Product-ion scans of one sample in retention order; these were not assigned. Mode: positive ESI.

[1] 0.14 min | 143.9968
'83.930': 49; '84.960': 999; '97.008': 82; '102.948': 43; '102.970': 133; '119.951': 28; '120.024': 353; '120.981': 26; '121.966': 144; '122.019': 339

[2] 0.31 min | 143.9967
'78.997': 25; '83.930': 47; '84.930': 24; '84.960': 999; '97.007': 98; '102.013': 23; '102.948': 56; '102.970': 181; '120.023': 334; '120.965': 22; '120.981': 29; '121.966': 56; '122.019': 359; '125.964': 20

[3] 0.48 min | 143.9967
'60.987': 22; '71.952': 21; '78.997': 31; '84.960': 999; '97.007': 86; '102.013': 21; '102.970': 187; '120.024': 423; '120.964': 22; '120.981': 65; '121.966': 79; '122.019': 411

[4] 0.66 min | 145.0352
'84.960': 225; '97.008': 75; '104.009': 24; '121.966': 130; '122.019': 999

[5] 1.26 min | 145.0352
'84.960': 229; '97.008': 89; '102.970': 30; '104.009': 29; '120.980': 20; '121.966': 114; '122.019': 999; '145.036': 21

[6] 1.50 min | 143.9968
'78.997': 25; '84.960': 999; '97.008': 135; '102.970': 153; '120.024': 411; '120.981': 22; '121.966': 54; '122.019': 441

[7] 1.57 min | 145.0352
'62.929': 21; '84.960': 258; '97.008': 104; '104.009': 29; '121.966': 104; '122.019': 999

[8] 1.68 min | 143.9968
'71.952': 21; '78.997': 27; '84.960': 999; '97.008': 149; '102.013': 60; '102.970': 134; '120.023': 464; '120.981': 52; '121.966': 82; '122.019': 511

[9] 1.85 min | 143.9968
'78.997': 23; '84.960': 999; '97.008': 123; '102.970': 160; '120.023': 481; '120.981': 20; '121.966': 56; '122.019': 478

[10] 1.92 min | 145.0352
'84.960': 197; '97.008': 71; '104.008': 22; '121.966': 163; '122.019': 999

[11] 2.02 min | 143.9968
'78.997': 50; '84.960': 999; '97.008': 143; '102.013': 29; '102.970': 152; '120.024': 480; '120.981': 22; '121.966': 117; '122.019': 537

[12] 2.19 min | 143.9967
'60.987': 31; '62.929': 23; '78.997': 29; '84.960': 999; '97.008': 159; '102.013': 61; '102.970': 160; '103.955': 25; '120.023': 565; '120.981': 49; '121.966': 143; '122.019': 587

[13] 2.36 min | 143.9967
'56.965': 28; '78.997': 66; '84.960': 999; '97.008': 221; '102.013': 66; '102.970': 157; '120.023': 698; '120.981': 60; '121.966': 174; '122.019': 640

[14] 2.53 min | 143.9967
'62.929': 28; '78.997': 83; '84.960': 999; '97.008': 231; '102.013': 61; '102.970': 153; '103.956': 23; '120.023': 755; '120.981': 28; '121.966': 220; '122.019': 813

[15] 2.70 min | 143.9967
'62.930': 21; '78.997': 66; '79.018': 21; '84.960': 999; '97.008': 290; '102.013': 89; '102.970': 145; '103.955': 25; '104.008': 20; '120.023': 767; '120.981': 26; '121.027': 23; '121.966': 284; '122.019': 868

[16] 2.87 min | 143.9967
'60.958': 33; '60.987': 38; '62.930': 36; '78.997': 68; '79.018': 31; '84.960': 999; '97.008': 301; '102.013': 98; '102.970': 171; '103.956': 22; '104.008': 27; '120.023': 912; '120.980': 21; '121.027': 21; '121.966': 292; '122.019': 986

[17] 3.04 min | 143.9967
'56.965': 22; '60.958': 23; '60.987': 24; '62.929': 40; '78.997': 43; '79.018': 74; '84.960': 999; '97.007': 277; '102.013': 98; '102.970': 180; '103.956': 30; '120.023': 859; '120.965': 26; '120.981': 29; '121.966': 319; '122.019': 869

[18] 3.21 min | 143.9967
'60.958': 25; '60.987': 25; '62.929': 65; '78.997': 66; '79.018': 27; '84.960': 873; '97.007': 296; '102.013': 38; '102.970': 134; '103.956': 31; '104.009': 20; '120.023': 759; '120.965': 26; '120.980': 26; '121.966': 317; '122.019': 999

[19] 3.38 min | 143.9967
'60.958': 28; '60.987': 26; '62.929': 42; '78.997': 77; '84.960': 923; '97.008': 290; '102.013': 107; '102.970': 129; '103.955': 28; '104.009': 23; '120.024': 906; '120.965': 21; '120.980': 28; '121.027': 23; '121.966': 339; '122.019': 999

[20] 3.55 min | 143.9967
'60.958': 37; '60.987': 22; '62.929': 60; '78.997': 55; '79.018': 67; '84.960': 796; '88.023': 36; '97.008': 235; '102.013': 64; '102.970': 107; '103.956': 36; '120.023': 592; '121.027': 24; '121.966': 317; '122.019': 999

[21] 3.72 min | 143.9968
'60.958': 37; '60.987': 23; '62.929': 75; '78.997': 41; '79.018': 87; '84.960': 769; '88.023': 24; '97.008': 214; '102.013': 106; '102.970': 147; '103.956': 64; '104.008': 41; '120.023': 700; '120.981': 20; '121.966': 446; '122.019': 999

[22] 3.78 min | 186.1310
'84.960': 999; '88.022': 983; '102.116': 266; '113.043': 252; '117.058': 273; '163.116': 330; '186.127': 510

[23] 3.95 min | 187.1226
'83.086': 47; '83.948': 30; '88.022': 165; '187.123': 999

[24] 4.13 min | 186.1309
'84.960': 775; '88.022': 420; '93.037': 213; '99.957': 151; '133.977': 207; '163.114': 249; '186.127': 999

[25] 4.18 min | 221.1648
'51.015': 58; '51.921': 55; '90.977': 156; '113.964': 95; '122.846': 59; '133.899': 69; '138.958': 114; '148.114': 66; '156.969': 446; '162.082': 65; '162.128': 78; '178.123': 68; '221.164': 999

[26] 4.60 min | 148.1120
'121.028': 96; '125.962': 54; '148.112': 999

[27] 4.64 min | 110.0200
'67.054': 31; '69.045': 33; '72.937': 24; '77.999': 76; '86.006': 20; '87.004': 999; '96.009': 96

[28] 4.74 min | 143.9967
'59.892': 20; '60.958': 87; '62.929': 243; '70.013': 31; '78.997': 42; '79.018': 211; '84.960': 702; '88.023': 51; '97.007': 216; '102.970': 149; '103.956': 127; '120.023': 403; '120.965': 84; '121.966': 980; '122.019': 999

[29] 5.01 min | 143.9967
'56.965': 20; '60.958': 81; '62.929': 157; '70.013': 29; '79.018': 245; '84.960': 385; '88.023': 89; '97.008': 111; '102.970': 79; '103.956': 148; '120.023': 277; '120.965': 27; '121.966': 999; '122.019': 718

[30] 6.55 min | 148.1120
'121.028': 45; '148.112': 999

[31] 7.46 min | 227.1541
'56.068': 44; '80.948': 62; '90.976': 586; '227.154': 999

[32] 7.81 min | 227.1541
'90.977': 492; '212.907': 54; '227.154': 999

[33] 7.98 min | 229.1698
'139.930': 47; '229.170': 999

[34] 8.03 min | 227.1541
'65.025': 45; '90.977': 545; '116.139': 50; '139.986': 41; '145.014': 55; '227.154': 999

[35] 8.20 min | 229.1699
'220.134': 59; '229.169': 999

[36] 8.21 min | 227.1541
'90.977': 552; '116.031': 42; '227.154': 999

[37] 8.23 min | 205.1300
'72.937': 96; '90.948': 27; '113.964': 999; '131.974': 383; '134.096': 28; '148.112': 25; '154.990': 74; '162.128': 67; '205.133': 52

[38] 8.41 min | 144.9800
'62.929': 193; '103.955': 116; '121.966': 999; '144.982': 46

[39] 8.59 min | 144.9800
'62.929': 213; '103.955': 140; '121.966': 999; '144.982': 52

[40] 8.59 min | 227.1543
'59.004': 35; '90.977': 559; '203.842': 52; '227.154': 999

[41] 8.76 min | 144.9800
'62.929': 202; '103.956': 140; '121.966': 999; '144.982': 49

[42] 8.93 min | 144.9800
'62.929': 180; '103.955': 118; '120.965': 32; '121.966': 999; '144.982': 44

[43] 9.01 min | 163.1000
'72.937': 273; '90.948': 105; '113.964': 862; '122.071': 75; '122.096': 38; '123.079': 65; '123.092': 18; '131.974': 254; '133.954': 29; '135.091': 30; '140.081': 25; '140.972': 19; '147.091': 18; '163.098': 999

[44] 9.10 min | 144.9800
'62.929': 208; '103.955': 136; '121.966': 999; '144.982': 38

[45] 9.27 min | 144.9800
'62.929': 199; '103.955': 162; '121.966': 999; '144.982': 46

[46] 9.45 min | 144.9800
'62.929': 202; '103.955': 137; '120.965': 25; '121.966': 999; '144.981': 39

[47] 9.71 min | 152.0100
'52.977': 131; '88.004': 999; '97.009': 913; '115.964': 223

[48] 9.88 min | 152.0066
'56.029': 38; '88.004': 999; '89.002': 97; '91.878': 41; '97.009': 425; '98.007': 69; '100.014': 59; '111.020': 43; '114.138': 42; '115.964': 202; '133.975': 111; '138.980': 59

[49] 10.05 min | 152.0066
'70.918': 56; '88.004': 999; '89.002': 81; '97.009': 290; '100.014': 126; '111.020': 113; '115.964': 111; '133.975': 97; '138.979': 60

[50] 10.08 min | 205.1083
'115.964': 999; '133.974': 292; '136.984': 21; '165.990': 75; '184.001': 100

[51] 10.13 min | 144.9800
'62.929': 191; '103.955': 129; '121.966': 999; '144.982': 34

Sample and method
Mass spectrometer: Q Exactive
Sample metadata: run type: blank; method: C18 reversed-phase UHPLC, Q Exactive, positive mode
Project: SEED - Rat Cecum
